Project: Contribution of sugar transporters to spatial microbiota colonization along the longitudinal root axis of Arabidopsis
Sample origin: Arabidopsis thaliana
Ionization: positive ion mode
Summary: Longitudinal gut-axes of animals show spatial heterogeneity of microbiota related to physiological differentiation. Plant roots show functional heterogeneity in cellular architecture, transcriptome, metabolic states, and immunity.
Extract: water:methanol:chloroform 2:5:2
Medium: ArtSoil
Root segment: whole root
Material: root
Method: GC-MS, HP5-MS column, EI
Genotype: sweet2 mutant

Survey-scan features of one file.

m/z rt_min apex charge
156.0 19.03 2.1e3 -
117.0 19.04 9.0e3 1
231.1 19.04 3.9e3 -
257.0 19.04 3.3e3 -
273.1 19.04 8.6e3 1
363.2 19.04 8.4e3 1
191.0 19.04 7.4e3 1
218.1 19.04 4.8e3 -
319.1 19.04 4.4e3 1
157.0 19.04 3.1e3 -
155.0 19.04 2.7e3 -
183.0 19.04 2.5e3 -
219.0 19.04 2.4e3 -
229.0 19.04 2.3e3 -
383.4 19.04 3.3e3 1
101.0 19.06 1.8e3 -
116.0 19.06 2.9e3 -
161.1 19.06 2.2e3 1
172.1 19.10 5.5e3 -
243.1 19.10 2.8e3 -
361.2 19.11 9.8e3 1
271.1 19.11 3.3e3 1
169.0 19.11 2.7e3 -
200.0 19.11 1.8e3 -
326.9 19.13 3.5e3 1
401.0 19.13 3.0e3 1
505.1 19.13 2.9e3 1
325.0 19.13 2.4e3 -
265.0 19.13 2.2e3 -
429.1 19.13 1.6e4 1
503.2 19.13 7.6e3 -
341.0 19.13 7.4e3 1
295.1 19.13 7.3e3 -
504.1 19.13 4.3e3 -
415.0 19.13 4.0e3 1
267.0 19.13 3.9e3 -
369.1 19.13 3.4e3 1
296.1 19.13 2.6e3 -
279.0 19.13 1.9e3 -
361.1 19.19 2.9e3 -
204.1 19.26 6.0e3 -
361.1 19.28 1.9e3 1
91.0 19.32 2.0e3 -
371.3 19.34 4.3e3 1
243.0 19.45 1.7e3 -
361.2 19.46 4.1e3 1
267.0 19.46 2.6e3 1
179.0 19.48 1.7e3 -
232.1 19.51 4.5e3 -
218.1 19.51 7.6e3 -
221.0 19.51 2.6e3 1
345.2 19.51 2.6e3 1
128.0 19.51 2.4e3 -
355.1 19.51 2.0e3 -
142.0 19.51 2.0e3 -
373.1 19.51 1.9e3 -
246.1 19.51 5.6e3 1
260.1 19.51 1.7e3 1
219.0 19.52 2.5e3 -
273.1 19.52 1.8e3 1
132.0 19.58 4.0e3 -
117.0 19.59 6.9e3 1
397.3 19.59 4.0e3 1
145.0 19.59 3.1e3 -
315.0 19.59 2.0e3 -
169.0 19.59 2.9e3 -
217.1 19.59 1.4e4 -
271.0 19.59 3.0e3 1
361.2 19.60 9.4e3 1
218.1 19.60 3.7e3 -
289.1 19.60 3.6e3 1
437.2 19.60 3.4e3 -
157.0 19.60 1.8e3 -
205.0 19.60 2.4e3 -
129.1 19.64 9.7e3 -
204.1 19.66 6.8e3 -
204.1 19.75 6.1e3 -
230.0 19.75 2.0e3 -
361.2 19.76 2.4e3 -
227.1 19.76 3.0e3 1
129.0 19.77 1.1e4 -
130.0 19.77 2.4e3 -
201.0 19.77 2.1e3 -
465.3 19.86 1.8e3 1
102.1 19.96 1.6e4 -
242.1 19.96 1.3e4 -
153.0 19.96 1.1e4 -
111.0 19.96 6.3e3 -
71.1 19.96 4.2e3 -
375.2 19.96 4.0e3 -
182.0 19.96 3.9e3 -
378.2 19.96 3.5e3 -
140.0 19.96 3.5e3 -
405.1 19.96 3.3e3 -
381.1 19.96 3.2e3 1
211.0 19.96 2.0e3 -
201.1 19.96 1.6e4 -
109.0 19.96 1.6e4 1
318.2 19.96 1.5e4 -
255.1 19.96 1.5e4 -
89.0 19.96 1.4e4 -
116.1 19.96 1.4e4 -
115.0 19.96 1.4e4 -
156.1 19.96 1.3e4 -
304.1 19.96 1.2e4 -
463.2 19.96 1.1e4 -
181.0 19.96 1.1e4 -
161.1 19.96 1.1e4 1
202.1 19.96 1.0e4 -
139.0 19.96 1.0e4 -
464.2 19.96 1.0e4 -
187.1 19.96 1.0e4 -
263.1 19.96 9.5e3 1
277.1 19.96 9.4e3 -
335.1 19.96 9.1e3 1
234.1 19.96 8.9e3 -
151.0 19.96 8.5e3 -
228.1 19.96 8.3e3 -
185.0 19.96 8.0e3 -
167.1 19.96 7.5e3 -
467.2 19.96 7.4e3 1
99.0 19.96 7.3e3 -
359.1 19.96 7.3e3 -
256.1 19.96 7.2e3 -
87.0 19.96 7.0e3 -
377.2 19.96 7.0e3 -
279.1 19.96 7.0e3 -
465.2 19.96 5.5e3 -
278.1 19.96 5.4e3 -
154.1 19.96 4.9e3 -
310.2 19.96 4.9e3 -
67.0 19.96 4.6e3 -
239.0 19.96 4.5e3 -
97.0 19.96 4.5e3 -
235.1 19.96 4.2e3 1
379.1 19.96 4.2e3 1
288.1 19.96 3.4e3 -
287.1 19.96 3.4e3 -
125.0 19.96 3.3e3 -
269.0 19.96 3.1e3 -
393.1 19.96 3.0e3 -
449.2 19.96 2.9e3 -
329.0 19.96 2.7e3 -
280.1 19.96 2.6e3 -
225.0 19.96 1.7e3 -
295.1 19.96 1.6e4 1
127.0 19.96 1.6e4 -
141.0 19.96 1.5e4 -
431.1 19.96 1.1e4 1
265.1 19.96 1.1e4 1
373.2 19.96 8.3e3 -
275.1 19.96 8.2e3 1
374.2 19.96 8.0e3 -
85.0 19.96 7.1e3 -
267.0 19.96 6.8e3 -
433.2 19.96 6.5e3 1
290.1 19.96 6.2e3 -
83.0 19.96 5.7e3 -
343.1 19.96 5.4e3 -
114.0 19.96 4.8e3 -
481.2 19.96 4.7e3 1
88.0 19.96 4.5e3 -
325.0 19.96 3.4e3 1
466.2 19.96 3.4e3 -
421.2 19.96 3.3e3 -
213.0 19.96 3.1e3 -
315.1 19.96 3.1e3 -
160.0 19.96 2.8e3 -
310.9 19.96 2.6e3 -
285.1 19.96 2.4e3 -
268.0 19.96 2.4e3 -
68.1 19.96 2.3e3 -
339.0 19.96 2.2e3 -
301.0 19.96 2.2e3 -
90.0 19.96 2.1e3 -
214.1 19.96 2.1e3 -
186.0 19.96 2.0e3 -
403.0 19.96 1.8e3 1
80.0 19.96 1.7e3 -
341.0 19.97 1.1e4 1
282.0 19.97 1.0e4 -
503.1 19.97 8.6e3 1
369.1 19.97 7.1e3 1
283.0 19.97 6.3e3 -
415.0 19.97 4.7e3 1
327.0 19.97 4.6e3 1
401.0 19.97 4.5e3 1
61.0 19.97 3.3e3 -
399.0 19.97 2.8e3 1
505.2 19.97 2.7e3 1
344.1 19.97 2.5e3 -
195.0 19.97 2.2e3 -
417.0 19.97 2.1e3 1
475.0 19.97 1.9e3 1
152.0 19.97 1.8e3 -
489.1 19.97 1.8e3 1
289.1 19.97 1.6e4 -
197.0 19.98 9.0e3 1
284.1 20.00 6.5e3 -
139.1 20.01 2.8e3 -
